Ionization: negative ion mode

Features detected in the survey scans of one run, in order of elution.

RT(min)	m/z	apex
17.86	267.743	8.4e1
17.86	198.811	7.7e1
17.86	196.812	6.2e1
17.87	163.846	5.9e1
17.87	395.612	3.5e1
17.87	165.843	2.2e1
17.87	416.593	2.2e1
17.88	166.834	8.3e1
17.89	534.602	1.8e1
17.89	176.833	6.4e1
17.89	277.772	5.6e1
17.89	396.685	3.0e1
17.89	118.897	2.0e1
17.89	509.620	1.9e1
17.91	128.878	7.1e1
17.91	279.764	6.3e1
17.91	179.843	4.3e1
17.91	181.843	3.4e1
17.91	542.626	2.6e1
17.91	402.721	2.4e1
17.92	206.826	4.4e1
17.92	122.895	2.8e1
17.92	157.860	2.7e1
17.92	291.800	2.0e1
17.93	170.872	4.6e1
17.93	245.806	3.6e1
17.93	400.735	1.6e1
17.94	163.843	5.4e1
17.94	404.725	2.9e1
17.94	636.593	2.0e1
17.94	136.871	7.6e1
17.94	253.839	5.9e1
17.94	243.809	4.1e1
17.94	172.867	3.7e1
17.94	639.628	1.3e1
17.95	134.878	6.2e1
17.95	207.833	5.3e1
17.95	523.692	4.3e1
17.95	753.547	2.5e1
17.95	492.719	2.4e1
17.95	439.689	1.4e1
17.95	748.533	1.1e1
17.96	138.873	4.8e1
17.96	453.777	3.6e1
17.96	135.899	2.9e1
17.96	601.658	2.2e1
17.97	136.910	8.1e1
17.97	297.823	6.9e1
17.97	570.696	6.0e1
17.97	352.855	4.2e1
17.97	252.830	3.6e1
17.97	145.929	3.3e1
17.97	324.762	3.3e1
17.97	209.834	2.0e1
17.98	469.779	4.3e1
17.98	208.837	3.1e1
17.98	435.723	2.2e1
17.98	188.888	2.0e1
17.98	100.910	1.2e1
17.99	180.900	7.7e1
17.99	424.776	3.6e1
17.99	135.903	3.3e1
17.99	178.863	3.3e1
17.99	138.904	2.9e1
17.99	103.919	2.7e1
17.99	640.629	1.9e1
17.99	724.606	1.7e1
17.99	767.552	1.3e1
17.99	190.927	8.9e1
17.99	262.857	7.4e1
17.99	253.833	5.5e1
17.99	336.857	2.4e1
17.99	693.615	1.9e1
17.99	554.709	1.7e1
18.00	297.828	5.5e1
18.00	138.907	2.6e1
18.00	414.759	2.5e1
18.00	687.623	1.9e1
18.00	508.716	1.8e1
18.00	636.628	1.7e1
18.00	486.683	1.7e1
18.00	370.757	1.2e1
18.01	218.867	6.0e1
18.01	671.622	2.5e1
18.01	759.576	2.2e1
18.01	183.015	1.6e1
18.02	217.862	7.4e1
18.02	570.708	5.3e1
18.02	615.707	3.0e1
18.02	172.873	2.6e1
18.02	129.883	2.5e1
18.02	255.831	2.0e1
18.02	490.689	2.0e1
18.02	497.709	1.2e1
18.03	642.643	2.6e1
18.03	335.792	2.0e1
18.03	130.886	1.8e1
18.03	245.800	1.7e1
18.04	263.868	8.1e1
18.04	307.852	7.8e1
